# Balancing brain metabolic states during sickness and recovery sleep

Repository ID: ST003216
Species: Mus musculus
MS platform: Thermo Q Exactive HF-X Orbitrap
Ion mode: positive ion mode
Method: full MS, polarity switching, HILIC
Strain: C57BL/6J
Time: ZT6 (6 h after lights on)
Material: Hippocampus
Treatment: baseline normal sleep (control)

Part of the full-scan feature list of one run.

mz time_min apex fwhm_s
415.1908 1.46 1.7e6 11
86.9503 1.46 1.6e6 11
204.1048 1.46 1.5e6 11
190.1434 1.46 1.4e6 13
418.2186 1.46 1.2e6 13
743.6376 1.46 1.2e6 25
747.6067 1.46 1.2e6 18
344.2209 1.46 1.1e6 11
190.1461 1.46 1.0e6 14
86.9511 1.46 1.0e6 12
484.3830 1.46 9.4e5 8
546.3985 1.46 9.3e5 9
830.5663 1.46 9.2e5 11
570.2808 1.46 9.1e5 11
84.6199 1.46 8.5e5 18
678.4761 1.46 8.5e5 12
103.0540 1.46 8.4e5 18
89.6170 1.46 8.3e5 16
576.4093 1.46 7.6e5 7
87.0618 1.46 7.2e5 10
190.3945 1.46 6.6e5 9
89.6178 1.46 6.3e5 9
300.1977 1.46 6.1e5 7
190.3965 1.46 5.9e5 11
482.4036 1.46 5.2e5 6
89.8410 1.46 4.6e5 8
342.3073 1.48 5.7e6 19
390.3202 1.48 4.2e6 12
95.0853 1.48 2.8e6 26
98.9839 1.48 2.7e6 20
84.5084 1.48 2.5e6 12
265.2517 1.48 2.1e6 12
714.6019 1.48 1.8e6 10
453.2580 1.48 1.8e6 10
84.6191 1.48 1.6e6 11
430.3878 1.48 1.3e6 12
468.3882 1.48 1.2e6 11
209.1531 1.48 1.2e6 18
746.5668 1.48 1.1e6 17
223.0631 1.48 1.1e6 13
878.5664 1.48 9.8e5 16
111.0438 1.48 9.6e5 27
268.2710 1.48 8.8e5 30
343.1870 1.48 8.8e5 6
249.2569 1.48 8.5e5 18
450.3776 1.48 6.7e5 8
295.2257 1.48 6.4e5 19
281.2468 1.50 2.7e6 13
118.0648 1.50 2.6e6 18
345.2737 1.50 2.5e6 16
299.2568 1.50 2.2e6 16
387.1918 1.50 2.1e6 13
373.2938 1.50 2.1e6 12
357.2986 1.50 2.0e6 14
706.5358 1.50 1.9e6 13
379.2829 1.50 1.6e6 19
253.2519 1.50 1.6e6 14
804.5513 1.50 1.6e6 8
151.1114 1.50 1.1e6 22
115.0539 1.50 9.0e5 12
756.5522 1.50 8.8e5 8
310.2365 1.50 8.7e5 18
590.4247 1.50 8.6e5 9
163.0749 1.50 8.6e5 25
402.3370 1.50 8.4e5 19
195.6397 1.50 7.5e5 9
595.6116 1.50 7.3e5 7
310.3092 1.50 6.5e5 8
81.3293 1.50 4.7e5 9
312.3252 1.52 4.4e6 19
270.2783 1.52 4.2e6 18
642.6009 1.52 3.4e6 12
381.2964 1.52 3.4e6 20
331.2832 1.52 3.3e6 16
109.1009 1.52 3.2e6 22
300.2889 1.52 3.0e6 16
71.3230 1.52 2.9e6 18
103.8009 1.52 2.7e6 14
746.6034 1.52 2.7e6 12
270.2421 1.52 2.5e6 12
103.8020 1.52 2.2e6 14
397.1997 1.52 2.1e6 13
133.0644 1.52 2.0e6 11
149.0594 1.52 1.9e6 17
123.1165 1.52 1.6e6 20
111.0802 1.52 1.5e6 16
263.2362 1.52 1.4e6 17
72.0430 1.52 1.3e6 13
282.9053 1.52 1.3e6 10
221.1165 1.52 1.3e6 11
279.2311 1.52 1.2e6 13
125.0958 1.52 1.2e6 23
141.8933 1.52 1.2e6 16
226.2159 1.52 1.1e6 10
263.1269 1.52 1.0e6 18
741.6382 1.52 9.9e5 22
108.0587 1.52 9.6e5 16
83.0489 1.52 7.8e5 28
104.0519 1.52 7.7e5 13
145.1008 1.52 7.5e5 10
393.2502 1.52 7.4e5 10
518.2728 1.52 6.0e5 11
798.5298 1.52 5.7e5 17
326.3042 1.52 5.5e5 14
251.1271 1.52 5.1e5 7
153.1270 1.52 5.0e5 8
313.2728 1.54 4.1e6 17
348.3096 1.54 3.3e6 8
71.3236 1.54 2.2e6 19
387.1790 1.54 2.1e6 11
295.1166 1.54 2.1e6 14
312.2522 1.54 1.9e6 14
81.0697 1.54 1.5e6 26
734.6029 1.54 1.4e6 16
285.6928 1.54 1.3e6 11
108.0575 1.54 1.2e6 17
117.0695 1.54 1.1e6 18
391.3237 1.54 9.5e5 14
458.2332 1.54 8.5e5 17
318.1900 1.54 8.4e5 19
141.8950 1.54 8.2e5 17
375.3092 1.54 8.1e5 16
205.1218 1.54 7.6e5 9
195.1376 1.54 7.4e5 21
846.4395 1.54 6.8e5 10
485.3565 1.54 6.6e5 9
181.1219 1.54 5.6e5 22
297.2893 1.56 3.8e6 19
243.1822 1.56 3.5e6 9
250.1795 1.56 3.2e6 13
732.6074 1.56 3.0e6 20
105.0696 1.56 2.6e6 14
565.5648 1.56 2.4e6 14
170.1171 1.56 1.6e6 17
441.2064 1.56 1.3e6 13
404.2055 1.56 1.2e6 12
415.3404 1.56 1.0e6 14
242.2471 1.56 1.0e6 11
334.1850 1.56 9.2e5 16
306.2057 1.56 8.8e5 10
553.5650 1.56 8.6e5 16
294.2420 1.56 8.5e5 14
93.0697 1.56 8.4e5 28
175.1476 1.56 7.4e5 21
170.1535 1.56 6.8e5 20
105.0332 1.56 6.3e5 6
744.5878 1.56 6.0e5 11
257.2601 1.56 5.1e5 10
226.1795 1.57 4.4e6 12
228.2315 1.57 2.9e6 12
244.1901 1.57 2.7e6 10
242.2108 1.57 1.9e6 10
484.2292 1.57 1.8e6 9
327.3271 1.57 1.2e6 20
121.1009 1.57 1.2e6 27
256.2267 1.57 1.1e6 16
276.2315 1.57 1.0e6 20
314.2678 1.57 8.9e5 9
285.3383 1.57 8.8e5 21
147.0648 1.57 6.2e5 4
140.0104 1.57 5.4e5 14
194.1116 1.59 2.2e6 9
153.0906 1.59 2.1e6 13
316.2111 1.59 2.0e6 9
260.1850 1.59 1.8e6 12
254.2469 1.59 1.6e6 16
284.3112 1.59 1.5e6 13
530.3226 1.59 1.4e6 11
511.5181 1.59 1.4e6 12
622.4058 1.59 1.1e6 13
99.0438 1.59 1.0e6 17
139.1114 1.59 9.8e5 27
135.1165 1.59 9.6e5 18
344.3262 1.59 8.6e5 29
239.2362 1.59 8.5e5 18
483.4870 1.59 8.2e5 8
171.1011 1.59 7.7e5 22
614.5695 1.59 7.3e5 12
214.2159 1.59 6.9e5 8
245.2258 1.59 6.8e5 8
163.1477 1.59 6.4e5 20
81.3287 1.59 4.8e5 9
230.2108 1.61 4.2e6 11
296.2575 1.61 3.4e6 20
214.1795 1.61 2.8e6 11
200.2003 1.61 2.5e6 12
284.2760 1.61 1.5e6 12
280.2630 1.61 1.5e6 22
316.2837 1.61 1.4e6 20
274.0828 1.61 1.1e6 10
415.1386 1.61 9.6e5 13
382.2996 1.61 8.0e5 19
163.1113 1.61 7.2e5 19
193.1219 1.61 6.5e5 20
332.2786 1.61 6.5e5 18
209.1167 1.61 5.0e5 8
188.1640 1.63 4.0e6 11
464.3122 1.63 2.7e6 12
97.0646 1.63 2.2e6 17
200.1640 1.63 1.8e6 10
229.1429 1.63 1.6e6 11
284.3211 1.63 1.5e6 18
198.1848 1.63 1.3e6 22
292.1745 1.63 1.3e6 10
285.2603 1.63 1.3e6 16
703.5724 1.63 1.1e6 18
211.1688 1.63 9.0e5 12
113.0594 1.63 8.6e5 23
400.1272 1.63 8.0e5 7
95.0489 1.63 7.9e5 17
620.3901 1.63 7.3e5 8
172.1691 1.63 6.5e5 6
428.3722 1.63 6.4e5 9
260.1485 1.63 6.2e5 17
608.3902 1.63 6.0e5 11
262.1641 1.63 6.0e5 11
752.5569 1.63 4.9e5 4
225.1115 1.63 4.7e5 11
159.0801 1.63 4.2e5 7
502.2912 1.65 4.4e6 12
482.3226 1.65 2.0e6 15
594.3750 1.65 1.4e6 12
361.2726 1.65 1.3e6 18
141.0907 1.65 9.8e5 21
314.2761 1.65 9.5e5 18
231.1697 1.65 9.2e5 7
165.0907 1.65 8.2e5 13
230.1745 1.65 7.8e5 10
216.0684 1.65 7.8e5 10
348.2006 1.65 6.1e5 6
167.0699 1.65 5.3e5 8
129.0543 1.65 5.3e5 10
304.1743 1.65 4.5e5 7
480.3071 1.67 3.4e6 11
169.0855 1.67 2.7e6 9
580.3592 1.67 1.9e6 8
550.3853 1.67 1.7e6 11
109.0645 1.67 1.5e6 18
438.2968 1.67 1.1e6 8
284.2655 1.67 9.4e5 13
139.0751 1.67 9.2e5 20
137.0958 1.67 8.8e5 16
264.1798 1.67 7.8e5 8
212.2003 1.67 7.2e5 14
466.3280 1.67 6.8e5 12
211.1323 1.67 6.2e5 10
390.0700 1.67 6.1e5 7
276.1433 1.67 4.1e5 16
123.0801 1.69 3.0e6 18
278.1593 1.69 1.7e6 11
290.1586 1.69 1.4e6 10
186.1485 1.69 1.3e6 18
424.3410 1.69 1.1e6 10
167.1063 1.69 7.6e5 20
179.1062 1.69 6.9e5 10
140.0104 1.69 6.4e5 11
131.0700 1.69 6.1e5 11
267.1587 1.69 5.3e5 8
156.1380 1.70 3.5e6 16
448.3408 1.70 2.8e6 11
115.0751 1.70 1.6e6 27
388.2530 1.70 1.4e6 7
274.2004 1.70 1.4e6 13
155.1063 1.70 1.2e6 22
183.1012 1.70 1.2e6 18
432.2791 1.70 1.1e6 8
260.2215 1.70 1.0e6 9
253.1540 1.70 9.7e5 11
336.2005 1.70 9.1e5 8
147.1165 1.70 7.0e5 15
483.3263 1.70 6.1e5 11
344.2211 1.70 4.5e5 6
220.1092 1.72 2.9e6 8
546.3542 1.72 8.2e5 11
185.1169 1.72 4.2e5 12
568.3382 1.74 3.2e6 10
360.0596 1.74 2.8e6 7
122.0962 1.74 2.2e6 7
344.2270 1.74 1.9e6 7
232.1902 1.74 9.2e5 8
158.0962 1.74 7.1e5 8
480.3435 1.74 5.4e5 4
548.3693 1.74 4.6e5 6
230.1394 1.74 4.4e5 10
398.3254 1.76 4.3e6 8
520.3387 1.76 3.8e6 7
184.0729 1.76 2.9e6 25
256.1302 1.76 2.7e6 6
230.2473 1.76 2.4e6 7
300.2008 1.76 2.3e6 4
510.3543 1.76 1.3e6 7
371.3259 1.76 1.1e6 6
158.1172 1.76 9.7e5 7
193.1332 1.76 7.4e5 10
130.5868 1.76 5.9e5 4
343.0333 1.76 5.7e5 8
254.1147 1.76 5.6e5 7
268.2626 1.76 5.5e5 8
494.3229 1.78 3.8e6 7
206.1747 1.78 3.7e6 9
124.0829 1.78 1.7e6 7
283.1749 1.78 1.5e6 4
346.2213 1.78 1.3e6 4
198.1485 1.78 1.2e6 6
165.1132 1.78 1.1e6 7
204.1226 1.78 8.8e5 13
144.0805 1.78 8.8e5 8
272.2576 1.78 7.1e5 10
130.1224 1.78 6.5e5 4
104.1067 1.78 5.4e5 11
151.0750 1.78 4.6e5 9
157.1220 1.78 4.2e5 17
211.0962 1.78 4.2e5 13
239.1483 1.80 5.6e6 4
344.2787 1.80 3.7e6 3
343.2944 1.80 3.4e6 4
370.2942 1.80 3.4e6 4
256.1747 1.80 2.8e6 3
284.2864 1.80 2.5e6 4
240.2317 1.80 2.2e6 6
166.0972 1.80 2.0e6 9
116.1068 1.80 1.8e6 7
185.1282 1.80 1.8e6 6
176.1277 1.80 1.5e6 6
186.1121 1.80 1.4e6 6
144.1016 1.80 1.1e6 7
238.1197 1.80 1.1e6 6
227.1272 1.80 9.1e5 18
174.1122 1.80 8.3e5 6
193.1569 1.80 8.0e5 8
173.1363 1.80 7.7e5 11
127.0751 1.80 7.4e5 22
108.0805 1.80 6.9e5 10
156.0805 1.80 6.4e5 7
313.1751 1.80 6.1e5 6
155.0699 1.80 5.5e5 11
169.1220 1.80 5.5e5 20
199.0961 1.80 5.4e5 6
167.0699 1.80 5.3e5 7
213.1229 1.80 5.2e5 7
378.0702 1.82 5.0e6 3
361.0437 1.82 4.7e6 3
323.1691 1.82 4.6e6 3
195.1222 1.82 4.3e6 4
200.1448 1.82 3.6e6 3
170.1172 1.82 2.5e6 4
202.1069 1.82 2.5e6 7
187.0961 1.82 2.4e6 6
158.0808 1.82 2.0e6 3
172.0965 1.82 1.9e6 7
188.1278 1.82 1.6e6 4
147.0649 1.82 1.6e6 4
151.0964 1.82 1.5e6 4
98.0963 1.82 1.3e6 6
245.1491 1.82 1.3e6 3
148.0601 1.82 1.2e6 6
144.0653 1.82 1.2e6 3
226.1068 1.82 1.1e6 4
160.0965 1.82 8.2e5 7
257.1490 1.82 6.4e5 7
185.0804 1.82 4.9e5 10
232.1537 1.83 1.1e6 7
98.0711 1.83 8.7e5 10
298.0960 1.83 6.3e5 6
239.1055 1.85 1.5e6 4
116.0703 1.85 8.6e5 11
387.3569 1.85 6.1e5 16
168.0686 1.85 5.0e5 13
215.0935 1.85 4.8e5 18
382.1988 1.85 3.0e5 9
339.3441 1.85 2.9e5 66
369.3505 1.87 1.3e6 10
212.0711 1.87 9.9e5 9
148.0965 1.87 5.7e5 15
193.0944 1.87 3.2e5 4
239.2363 1.87 2.9e5 17
176.9709 1.89 2.9e6 10
86.0598 1.89 1.8e6 68
125.0359 1.89 1.4e6 9
213.0943 1.89 8.8e5 16
382.2997 1.89 6.3e5 19
213.0918 1.89 4.9e5 15
198.9527 1.89 3.8e5 9
353.2652 1.89 3.2e5 19
161.0957 1.89 3.1e5 4
361.3210 1.89 3.0e5 9
397.2704 1.89 2.6e5 20
224.1276 1.91 3.7e6 16
147.0801 1.91 6.0e5 9
120.0653 1.91 3.9e5 12
210.1332 1.93 5.1e6 16
315.1574 1.93 1.2e6 13
222.1120 1.93 3.2e5 17
212.1006 1.95 1.4e6 12
212.1190 1.95 1.1e6 9
462.3772 1.95 6.1e5 11
90.0912 1.95 4.2e5 19
212.1045 1.95 3.6e5 11
122.0809 1.97 2.2e6 24
423.1816 1.97 1.1e6 18
